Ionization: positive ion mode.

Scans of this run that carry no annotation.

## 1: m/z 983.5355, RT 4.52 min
#m/z,Rel. Int. [%]
203.072,2
207.103,2
215.133,5
216.950,2
230.075,2
247.134,3
259.158,4
273.120,2
283.091,2
291.191,2
303.183,2
325.139,2
325.201,2
337.112,2
364.196,2
383.226,2
461.144,2
525.249,2
535.313,2
539.261,2
559.348,2
586.755,2
589.299,2
591.398,2
627.273,2
641.243,2
700.366,2
795.433,2
809.199,2
908.511,2
979.597,5
979.994,3
980.502,2
981.519,4
981.579,5
983.542,100

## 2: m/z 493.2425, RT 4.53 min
#m/z,Rel. Int. [%]
91.045,10
99.078,8
121.101,8
127.074,7
133.098,10
140.089,10
149.098,9
153.087,13
155.101,7
161.062,9
165.093,10
207.136,12
215.152,11
216.131,11
245.088,9
249.156,13
249.192,8
252.115,7
265.104,8
268.153,9
285.096,8
294.139,9
313.173,8
342.185,10
354.238,8
359.167,9
373.208,8
433.281,8
436.143,7
455.340,10
463.304,9
477.300,8
490.274,10
491.234,22
491.272,27
493.241,100

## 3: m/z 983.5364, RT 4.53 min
#m/z,Rel. Int. [%]
85.057,2
133.084,2
147.086,3
183.122,2
197.109,2
211.033,2
215.133,4
216.130,7
238.124,2
291.157,3
319.112,3
321.109,3
341.182,2
351.147,3
351.230,3
354.254,3
396.222,2
413.233,3
493.246,3
575.370,2
601.371,2
627.300,2
641.339,3
662.324,2
670.223,3
679.886,2
729.941,3
732.363,3
875.814,2
950.373,2
979.511,4
979.593,8
980.526,10
980.597,6
981.578,9
983.539,100

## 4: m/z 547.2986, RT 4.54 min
#m/z,Rel. Int. [%]
87.043,5
93.069,7
121.077,13
125.094,7
133.084,7
133.105,7
157.121,5
169.125,6
177.113,6
179.108,5
181.083,6
189.113,16
190.111,5
199.129,5
215.128,52
293.171,6
303.182,8
377.202,6
452.248,9
473.358,5
474.259,5
491.281,5
509.351,10
511.325,5
514.337,5
518.292,6
526.314,5
527.297,14
528.297,7
535.294,8
544.290,28
544.349,6
544.784,20
544.959,6
545.304,32
547.291,100

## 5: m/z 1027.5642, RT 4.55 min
#m/z,Rel. Int. [%]
181.119,2
210.067,3
215.123,9
244.168,2
245.078,2
259.152,7
299.057,2
347.222,3
348.207,2
404.202,2
409.169,2
493.259,2
513.223,2
529.351,3
536.312,3
538.633,2
570.374,2
576.312,2
597.217,2
599.249,2
611.311,2
622.026,2
627.339,2
721.900,2
799.393,2
810.267,2
839.463,3
857.482,4
990.042,2
1003.505,2
1023.576,6
1023.625,7
1024.619,4
1025.517,3
1025.561,4
1027.571,100

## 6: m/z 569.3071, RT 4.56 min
#m/z,Rel. Int. [%]
83.084,5
89.060,6
109.100,9
121.075,4
121.100,4
125.095,7
133.084,8
139.072,4
171.099,7
177.115,5
189.112,6
190.115,4
199.135,4
209.151,5
215.129,45
216.134,5
279.236,4
293.213,5
303.179,4
339.134,5
352.225,4
391.231,5
399.230,4
415.240,6
465.268,4
549.309,5
549.812,5
551.325,4
553.312,5
560.833,4
566.295,21
566.358,10
566.798,16
567.316,37
567.791,5
569.306,100

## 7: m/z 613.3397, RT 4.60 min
#m/z,Rel. Int. [%]
89.059,14
90.065,8
99.043,10
121.103,7
123.079,8
125.095,15
133.085,11
134.090,7
177.114,19
185.128,9
189.113,14
191.106,7
197.120,16
199.133,19
215.129,100
216.133,17
227.150,8
259.152,13
294.137,9
303.184,10
339.248,7
439.268,9
485.286,8
508.790,7
519.308,12
519.802,8
535.021,7
540.303,9
576.347,8
584.320,11
593.840,8
603.340,7
610.326,30
610.830,13
611.296,26
611.341,44

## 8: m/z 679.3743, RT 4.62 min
#m/z,Rel. Int. [%]
83.097,5
89.060,14
111.122,5
125.097,6
131.087,5
171.101,10
177.109,5
179.093,5
183.077,5
189.110,7
197.122,6
201.113,6
215.127,48
216.131,14
221.125,5
222.140,4
241.147,5
288.793,4
316.189,5
337.192,5
343.172,5
351.184,6
456.813,6
519.271,7
606.334,5
628.361,5
659.377,7
661.388,5
663.296,5
667.364,5
676.359,14
676.894,25
677.307,7
677.393,24
677.457,5
679.365,100

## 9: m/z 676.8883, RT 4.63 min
#m/z,Rel. Int. [%]
89.058,9
125.097,17
133.086,25
135.078,9
147.120,9
157.124,7
171.106,7
177.108,9
215.129,100
216.131,24
229.149,13
249.160,8
259.152,10
288.159,7
335.221,9
347.209,9
349.193,9
449.233,10
479.192,12
553.318,8
579.340,8
594.365,9
602.343,8
609.346,9
617.371,10
654.356,10
657.379,9
659.387,17
662.350,8
665.365,8
673.385,21
674.360,29
674.416,14
675.337,18
675.379,24
676.886,24

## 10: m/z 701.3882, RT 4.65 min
#m/z,Rel. Int. [%]
87.044,5
121.103,6
123.084,5
125.095,11
133.084,7
135.081,5
157.096,5
177.113,10
199.135,9
207.100,5
215.128,53
216.132,7
239.170,6
321.229,6
335.218,7
367.209,7
375.177,7
411.226,5
435.259,5
444.261,6
445.214,6
571.333,8
593.334,7
651.357,5
665.391,5
681.370,7
681.884,5
682.387,7
694.336,5
698.325,8
698.383,14
698.434,8
698.907,19
699.335,15
699.403,36
701.383,100

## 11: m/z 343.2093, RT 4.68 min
#m/z,Rel. Int. [%]
85.063,6
95.053,10
99.080,8
111.044,8
111.074,7
111.120,6
119.090,8
123.124,9
125.097,7
127.133,6
128.035,7
141.092,13
142.079,6
147.117,9
149.093,7
151.110,6
154.079,6
155.106,6
159.118,6
192.037,7
207.138,6
225.157,7
227.058,6
231.057,9
243.217,8
259.199,7
273.128,7
288.093,7
291.197,7
299.170,10
307.230,13
315.148,11
319.083,6
324.176,7
324.343,8
343.211,100

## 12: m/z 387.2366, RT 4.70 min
#m/z,Rel. Int. [%]
87.048,4
105.072,2
133.085,3
145.091,5
151.110,3
179.105,3
188.096,3
193.154,2
197.045,2
202.103,3
209.052,3
218.121,2
218.152,3
221.035,3
221.178,3
245.140,4
245.942,3
256.138,3
260.187,3
287.112,3
287.799,2
302.176,3
329.139,4
329.242,2
334.240,3
353.264,3
357.673,5
365.167,3
367.209,3
368.232,3
369.233,4
369.263,5
371.213,2
385.237,5
385.285,4
387.236,100

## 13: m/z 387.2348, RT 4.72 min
#m/z,Rel. Int. [%]
81.069,11
93.071,6
97.103,5
99.080,6
110.105,6
119.084,6
129.068,6
137.106,7
145.107,13
151.043,6
175.113,7
190.112,5
209.126,5
215.135,5
223.092,12
249.154,5
263.092,6
264.203,6
267.213,6
274.181,6
284.081,5
295.128,5
309.083,5
324.143,8
348.209,5
349.236,6
350.132,6
350.247,11
350.283,6
351.250,7
367.212,5
368.225,9
385.213,9
385.270,7
385.303,15
387.237,100

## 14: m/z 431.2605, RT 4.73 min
#m/z,Rel. Int. [%]
99.043,2
107.051,3
125.101,3
133.067,5
134.063,2
165.084,2
170.128,2
171.110,4
171.139,4
184.034,2
187.103,3
189.082,2
207.101,3
217.088,3
229.159,2
233.070,4
245.012,3
257.198,3
271.164,2
271.201,3
279.147,3
289.139,2
291.152,4
340.137,3
367.289,3
371.213,3
376.282,3
379.279,3
413.201,3
417.224,2
417.256,5
429.147,3
429.220,6
429.250,7
429.308,5
431.264,100

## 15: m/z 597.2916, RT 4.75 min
#m/z,Rel. Int. [%]
119.087,9
126.100,6
127.073,7
133.084,12
153.091,5
171.109,12
199.139,8
205.088,5
211.133,7
215.126,10
223.134,7
236.068,6
239.162,6
271.168,6
307.194,6
321.243,6
347.139,6
350.130,6
371.264,6
409.184,8
409.254,6
409.697,6
410.188,6
423.206,6
423.256,6
437.207,7
537.348,6
541.320,6
547.406,6
559.370,6
577.353,10
581.380,6
594.340,19
595.341,36
595.415,9
597.287,100

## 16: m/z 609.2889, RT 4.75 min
#m/z,Rel. Int. [%]
95.045,9
113.005,9
125.081,12
133.086,13
189.115,8
197.118,8
199.124,13
201.109,10
227.124,9
229.146,9
240.165,8
244.091,9
245.147,11
246.892,9
267.123,8
308.151,13
314.189,8
335.228,12
407.240,14
418.234,9
419.278,12
424.200,11
457.321,8
475.277,9
520.798,8
539.282,9
542.764,11
570.335,10
589.352,9
591.301,11
592.336,12
599.362,12
606.348,21
607.272,13
607.332,39
609.289,100

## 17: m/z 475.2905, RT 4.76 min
#m/z,Rel. Int. [%]
93.072,2
104.074,2
107.087,2
123.043,3
135.116,2
151.104,3
153.087,4
163.074,3
171.139,6
197.117,2
217.104,2
244.113,3
253.297,2
262.124,2
263.090,2
273.177,2
277.148,4
278.108,3
287.128,3
287.149,3
287.182,2
293.177,2
323.182,2
361.202,2
431.254,3
437.254,2
448.040,2
457.257,4
459.279,5
459.318,4
472.363,2
473.247,16
473.305,4
473.336,4
473.378,4
475.289,100

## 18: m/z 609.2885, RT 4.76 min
#m/z,Rel. Int. [%]
83.050,18
125.096,15
136.114,11
142.078,13
164.077,13
171.111,23
177.109,15
183.097,12
199.071,11
199.133,13
200.139,15
212.106,11
233.114,16
234.079,15
263.076,13
312.117,14
334.195,12
353.193,13
359.175,12
365.198,13
367.243,14
381.189,13
385.192,18
413.216,15
415.156,11
423.192,16
438.282,11
439.166,14
521.211,12
555.328,14
588.330,13
605.836,12
606.352,26
607.308,49
607.341,65
609.290,100

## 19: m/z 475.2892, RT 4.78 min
#m/z,Rel. Int. [%]
115.043,8
119.087,5
123.113,5
125.095,8
145.100,9
153.056,5
153.090,5
155.087,5
171.136,10
173.108,5
189.096,8
199.129,6
211.131,6
215.126,6
228.177,9
229.288,5
248.127,8
267.170,6
288.141,5
315.156,5
333.129,6
355.115,5
367.188,5
371.171,5
409.242,5
422.017,4
431.310,4
440.275,5
447.276,4
455.280,5
456.354,8
460.277,6
472.309,10
473.249,16
473.355,9
475.287,100

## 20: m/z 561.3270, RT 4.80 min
#m/z,Rel. Int. [%]
125.097,24
157.087,18
171.100,25
171.139,36
175.101,9
189.113,19
213.112,50
227.128,71
231.125,25
245.137,43
355.211,47
356.214,9
369.230,34
373.222,89
374.225,17
383.205,12
387.238,61
388.249,11
401.218,41
402.217,11
415.233,36
416.231,9
525.308,63
526.302,9
527.318,9
541.339,13
543.314,100
544.322,27
545.324,9
558.293,9
558.340,12
558.382,24
558.803,9
559.279,13
559.330,44
561.332,71

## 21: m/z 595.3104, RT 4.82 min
#m/z,Rel. Int. [%]
89.057,11
109.099,5
125.094,7
133.094,8
135.078,5
153.072,5
171.139,8
172.136,9
174.132,5
175.097,5
177.107,10
199.138,6
209.081,17
215.129,6
233.183,6
235.131,7
267.168,5
287.154,7
293.128,5
320.212,7
393.215,5
407.210,11
408.211,9
410.217,7
423.163,5
511.304,7
541.343,5
559.908,5
575.351,9
583.831,6
591.341,6
591.839,7
592.338,14
592.856,8
593.338,33
595.307,100

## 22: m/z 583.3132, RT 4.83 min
#m/z,Rel. Int. [%]
95.088,4
109.099,5
121.104,5
133.084,8
137.101,4
142.071,5
171.099,5
171.140,18
189.112,6
195.132,3
199.135,7
211.152,4
213.178,4
215.129,10
267.152,3
269.146,4
300.280,4
305.205,4
339.180,4
393.212,4
409.215,4
423.206,4
427.239,5
493.215,4
507.482,4
534.326,4
568.335,4
571.367,4
572.300,4
580.340,9
580.396,4
580.812,7
580.851,4
581.254,7
581.322,24
583.309,100

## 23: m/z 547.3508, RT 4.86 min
#m/z,Rel. Int. [%]
97.101,14
123.084,22
125.098,14
143.107,14
155.106,14
171.095,12
179.111,16
189.112,27
190.116,13
199.132,21
217.145,15
227.130,36
229.145,12
245.133,16
249.186,12
279.153,15
321.237,12
323.254,19
359.241,52
369.227,27
370.225,11
387.241,79
388.242,13
431.280,11
511.331,32
512.326,14
527.340,17
528.402,18
529.334,47
530.340,18
541.359,12
544.809,14
545.312,70
545.343,87
545.814,18
547.355,100

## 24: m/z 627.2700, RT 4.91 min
#m/z,Rel. Int. [%]
99.045,12
125.099,9
167.105,11
173.115,11
175.075,9
183.102,12
191.109,10
191.141,10
199.132,11
215.130,11
227.125,13
245.071,12
245.128,10
263.084,18
301.107,9
313.954,9
339.251,12
363.235,9
416.269,9
439.169,15
440.164,10
465.274,14
471.185,10
526.332,10
581.328,11
593.364,10
609.335,13
611.356,12
623.070,9
624.029,100
624.306,44
624.378,17
625.040,19
625.326,61
625.414,16
627.275,79

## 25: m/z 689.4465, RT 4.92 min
#m/z,Rel. Int. [%]
133.084,13
169.123,14
184.074,19
189.115,19
199.133,16
203.099,11
213.158,13
323.253,15
324.288,10
387.200,10
409.263,9
415.223,12
428.205,10
477.267,9
503.294,11
601.846,11
602.821,9
604.353,12
629.381,16
632.381,13
655.379,14
657.364,12
659.317,11
660.353,13
669.352,10
671.370,12
675.383,12
685.407,13
686.317,10
686.393,31
686.500,10
687.304,11
687.389,37
687.427,51
687.886,12
689.441,100

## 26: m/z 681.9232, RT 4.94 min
#m/z,Rel. Int. [%]
89.058,31
133.085,26
133.098,23
165.090,25
176.134,30
199.126,43
215.129,97
217.155,20
239.165,30
250.151,21
265.080,20
277.212,21
285.145,23
289.152,21
323.252,48
348.213,26
353.194,25
354.196,21
354.224,27
357.209,22
371.234,37
419.179,20
441.250,20
494.244,21
497.273,20
602.833,23
663.301,22
663.413,21
665.388,36
678.346,32
678.388,64
678.889,41
679.333,100
679.410,92
680.326,42
680.389,41

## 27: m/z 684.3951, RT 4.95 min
#m/z,Rel. Int. [%]
133.085,27
185.116,12
199.136,14
211.135,11
215.128,58
227.132,16
250.152,11
261.141,11
267.160,17
273.137,12
277.216,12
318.152,11
321.241,14
323.259,24
413.219,12
485.248,14
524.280,15
542.275,12
585.326,17
645.416,14
650.416,12
651.354,11
657.696,12
663.405,14
667.344,11
669.399,14
669.454,12
672.382,14
681.342,100
681.399,17
681.455,13
681.900,32
682.356,44
682.454,14
682.867,11
684.398,99

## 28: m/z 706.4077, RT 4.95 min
#m/z,Rel. Int. [%]
89.061,20
125.100,15
135.072,12
163.104,15
171.104,12
181.136,11
215.126,49
217.065,12
239.162,21
240.165,17
265.144,13
289.096,12
291.197,14
297.175,12
335.221,15
350.195,14
361.198,12
367.207,19
386.201,11
411.736,16
435.179,15
450.319,12
456.285,11
481.227,12
562.336,11
677.412,12
687.366,12
694.897,13
702.489,12
703.322,14
703.414,61
703.900,12
704.360,14
704.408,23
704.440,37
706.413,100

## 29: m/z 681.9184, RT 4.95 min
#m/z,Rel. Int. [%]
123.077,23
147.110,23
149.095,24
153.090,29
165.125,33
199.133,31
205.127,24
207.138,26
215.126,68
216.135,21
227.125,49
240.170,49
251.148,24
259.156,33
321.249,44
323.259,32
327.146,21
336.684,27
339.248,34
355.178,26
365.213,28
438.234,26
459.300,21
525.281,22
602.870,23
605.836,30
646.350,27
660.307,25
663.420,23
678.402,76
678.896,34
679.314,61
679.362,100
679.457,38
680.245,28
680.357,67

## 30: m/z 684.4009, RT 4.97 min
#m/z,Rel. Int. [%]
99.045,10
125.089,10
133.088,21
149.138,10
183.107,16
187.128,15
201.110,10
215.127,45
239.164,22
245.143,10
250.153,13
277.215,13
309.208,12
319.245,11
324.258,14
352.189,11
374.147,11
415.231,14
416.255,11
423.296,11
464.789,11
537.324,11
622.840,14
646.391,12
663.439,12
663.881,12
665.390,12
667.378,12
673.882,10
678.412,11
681.346,69
681.914,16
682.350,47
682.441,19
682.862,12
684.401,100

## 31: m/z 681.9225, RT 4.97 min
#m/z,Rel. Int. [%]
95.084,28
97.102,27
152.135,25
171.113,24
175.145,24
184.071,24
197.120,36
199.136,41
215.127,98
227.136,21
239.173,24
240.168,22
303.183,41
321.140,37
347.202,31
369.191,26
427.228,21
483.269,27
607.349,24
622.349,33
624.379,31
625.326,27
637.372,27
644.861,23
655.390,30
664.426,36
665.403,26
674.366,26
678.324,28
678.393,50
678.938,24
679.329,80
679.401,100
679.447,74
680.343,57
680.383,51

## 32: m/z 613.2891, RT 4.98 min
#m/z,Rel. Int. [%]
83.050,16
95.081,14
123.078,21
133.080,16
143.107,15
189.112,30
199.059,16
199.131,15
215.128,32
217.074,16
225.114,26
227.132,29
232.159,17
241.140,17
245.068,43
263.080,37
343.188,22
355.218,24
425.189,35
426.198,29
453.179,19
551.238,15
556.289,15
575.276,15
581.328,20
593.347,18
597.326,39
599.348,17
600.384,17
610.327,42
610.405,20
610.850,21
611.307,97
611.331,100
611.411,17
613.296,95

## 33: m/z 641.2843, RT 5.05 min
#m/z,Rel. Int. [%]
119.084,8
133.083,9
171.104,11
203.103,9
209.047,11
211.094,8
215.129,15
227.059,10
227.127,39
229.061,7
245.072,31
263.080,35
286.174,8
291.196,7
301.091,23
319.101,9
321.100,9
369.196,7
397.218,8
401.215,14
415.168,18
437.213,10
453.176,51
454.178,14
455.233,12
471.193,28
472.192,23
481.259,8
575.793,8
607.309,10
625.315,14
630.744,8
638.373,21
639.271,12
639.330,41
641.284,100

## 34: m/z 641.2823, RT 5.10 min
#m/z,Rel. Int. [%]
97.101,11
109.099,11
133.087,22
159.078,10
163.117,9
169.123,9
191.147,11
199.130,20
209.054,12
215.127,16
227.055,14
227.128,67
239.153,18
245.064,17
263.077,13
264.101,10
309.187,11
328.135,12
335.242,10
365.196,9
417.248,17
453.181,34
471.199,12
503.303,11
538.294,10
613.377,10
620.377,10
620.867,11
623.347,13
625.327,10
637.390,10
638.324,13
638.430,21
638.804,13
639.335,52
641.290,100

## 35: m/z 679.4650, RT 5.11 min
#m/z,Rel. Int. [%]
133.104,12
159.092,10
177.111,9
184.071,10
186.098,9
199.130,20
209.119,8
214.114,9
215.128,11
227.128,17
237.149,9
241.129,7
243.165,10
267.122,8
277.095,8
296.227,7
321.238,10
365.233,7
405.192,7
437.200,9
455.327,8
468.300,12
471.273,10
643.376,7
656.393,8
658.362,10
658.904,7
667.863,8
676.372,19
676.686,7
676.900,7
677.189,7
677.323,30
677.390,52
677.862,9
679.460,100

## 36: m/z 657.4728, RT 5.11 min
#m/z,Rel. Int. [%]
79.054,20
85.066,20
89.062,15
117.090,29
125.095,15
175.119,14
177.114,15
181.128,16
189.128,17
199.133,21
215.127,24
227.126,100
229.137,15
231.140,17
259.166,15
277.211,16
283.120,15
283.148,20
283.176,18
349.228,16
365.203,25
397.237,17
415.227,18
418.230,15
453.247,42
459.267,16
568.845,15
623.354,34
624.358,18
642.385,17
645.383,24
649.376,17
654.327,16
655.359,74
655.408,29
655.887,29

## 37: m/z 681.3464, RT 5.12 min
#m/z,Rel. Int. [%]
125.067,4
133.094,6
177.113,7
189.116,7
199.117,5
199.144,5
209.157,5
215.126,16
227.129,6
263.140,5
265.155,5
293.214,5
319.226,5
323.258,11
338.177,6
365.230,6
415.266,7
437.210,11
447.194,5
483.238,6
512.338,5
524.818,5
587.335,5
604.325,7
625.361,4
642.376,5
647.299,5
654.388,5
664.384,5
665.385,6
677.347,5
678.389,31
678.894,17
679.359,19
679.460,100
681.349,99

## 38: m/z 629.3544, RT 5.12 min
#m/z,Rel. Int. [%]
89.060,28
95.087,8
98.070,8
109.066,8
133.086,25
135.086,10
155.104,8
163.113,9
179.108,10
189.111,10
199.138,11
201.117,12
215.121,10
225.109,8
227.129,17
287.166,9
299.149,10
321.200,12
335.224,19
369.225,13
387.240,10
391.224,12
427.299,8
438.219,15
441.248,14
442.249,8
469.254,9
575.375,9
577.306,8
581.310,12
593.331,11
611.338,19
612.347,13
626.326,100
627.317,36
627.390,20

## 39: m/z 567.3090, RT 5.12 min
#m/z,Rel. Int. [%]
89.057,12
133.064,10
143.107,8
155.108,11
159.117,9
177.115,10
180.104,8
197.081,7
229.155,7
250.146,8
273.185,7
298.076,9
337.235,7
353.045,8
365.195,11
373.182,7
377.265,8
387.187,7
391.263,7
393.190,11
395.204,8
403.263,7
448.326,7
449.269,7
500.242,9
522.201,7
546.335,8
549.306,7
552.316,7
564.284,8
564.327,19
564.367,15
565.296,32
565.343,36
565.424,7
567.316,100

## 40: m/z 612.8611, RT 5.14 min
#m/z,Rel. Int. [%]
89.061,72
133.101,24
155.111,31
173.118,22
177.113,31
199.136,27
215.130,29
226.151,19
227.128,42
234.070,20
237.155,23
239.160,31
279.111,22
289.172,25
309.167,29
357.188,20
365.160,34
399.202,21
401.249,21
409.236,20
415.249,24
427.236,30
466.785,22
555.640,22
575.361,27
577.344,26
593.370,42
594.380,19
595.388,20
597.328,22
609.348,100
609.860,42
610.330,65
610.851,64
611.343,98
612.867,73
